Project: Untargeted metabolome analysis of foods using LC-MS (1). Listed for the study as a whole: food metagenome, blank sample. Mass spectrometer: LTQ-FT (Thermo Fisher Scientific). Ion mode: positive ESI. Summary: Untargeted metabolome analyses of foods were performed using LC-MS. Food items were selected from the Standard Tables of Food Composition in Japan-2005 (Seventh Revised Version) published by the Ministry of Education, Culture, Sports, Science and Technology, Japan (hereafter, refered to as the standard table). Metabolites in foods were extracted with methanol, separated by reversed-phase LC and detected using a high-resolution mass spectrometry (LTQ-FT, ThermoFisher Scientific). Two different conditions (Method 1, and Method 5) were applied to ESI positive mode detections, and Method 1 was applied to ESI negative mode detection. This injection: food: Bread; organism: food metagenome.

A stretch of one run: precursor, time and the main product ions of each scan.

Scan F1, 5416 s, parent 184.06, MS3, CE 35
60.008 / 0.089
70.951 / 0.052
85.910 / 1.000
124.897 / 0.320

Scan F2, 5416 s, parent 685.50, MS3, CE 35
278.432 / 0.080
351.278 / 0.172
502.518 / 0.670
626.233 / 1.000
627.026 / 0.420
667.710 / 0.118

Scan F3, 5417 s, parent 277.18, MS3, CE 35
121.035 / 0.141
135.024 / 0.254
147.037 / 0.092
149.004 / 0.418
161.120 / 0.274
163.145 / 0.289
165.126 / 0.399
171.064 / 0.151
173.132 / 0.143
175.112 / 0.234
177.068 / 0.118
179.058 / 0.407
185.047 / 0.099
189.099 / 0.130
193.124 / 0.131
207.139 / 0.418
217.154 / 0.177
221.076 / 0.271
231.085 / 0.252
235.146 / 0.248
241.208 / 0.719
259.186 / 1.000

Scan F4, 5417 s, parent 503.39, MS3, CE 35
163.987 / 0.033
321.329 / 0.054
443.501 / 0.064
444.310 / 0.485
445.263 / 1.000

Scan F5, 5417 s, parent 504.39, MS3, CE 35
224.149 / 0.036
282.491 / 0.030
309.458 / 0.047
417.172 / 0.041
444.432 / 0.312
445.374 / 1.000

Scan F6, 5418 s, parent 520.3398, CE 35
184.004 / 0.230
502.438 / 1.000
503.420 / 0.530

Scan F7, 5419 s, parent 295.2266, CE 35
277.212 / 1.000

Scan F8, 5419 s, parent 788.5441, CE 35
603.500 / 0.390
604.529 / 1.000

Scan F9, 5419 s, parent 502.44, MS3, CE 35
443.278 / 1.000
444.403 / 0.135

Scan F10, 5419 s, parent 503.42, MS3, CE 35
443.388 / 0.206
444.349 / 1.000

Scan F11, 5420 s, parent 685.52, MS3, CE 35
502.685 / 0.437
626.580 / 1.000

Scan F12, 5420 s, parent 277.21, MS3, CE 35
121.038 / 0.127
134.982 / 0.279
147.077 / 0.139
149.114 / 0.378
161.111 / 0.243
163.165 / 0.305
165.137 / 0.396
171.167 / 0.150
175.052 / 0.144
177.197 / 0.100
179.075 / 0.426
185.058 / 0.130
189.068 / 0.119
193.041 / 0.100
199.211 / 0.116
207.150 / 0.259
217.184 / 0.220
221.270 / 0.200
231.215 / 0.313
235.225 / 0.155
241.227 / 0.724
259.233 / 1.000
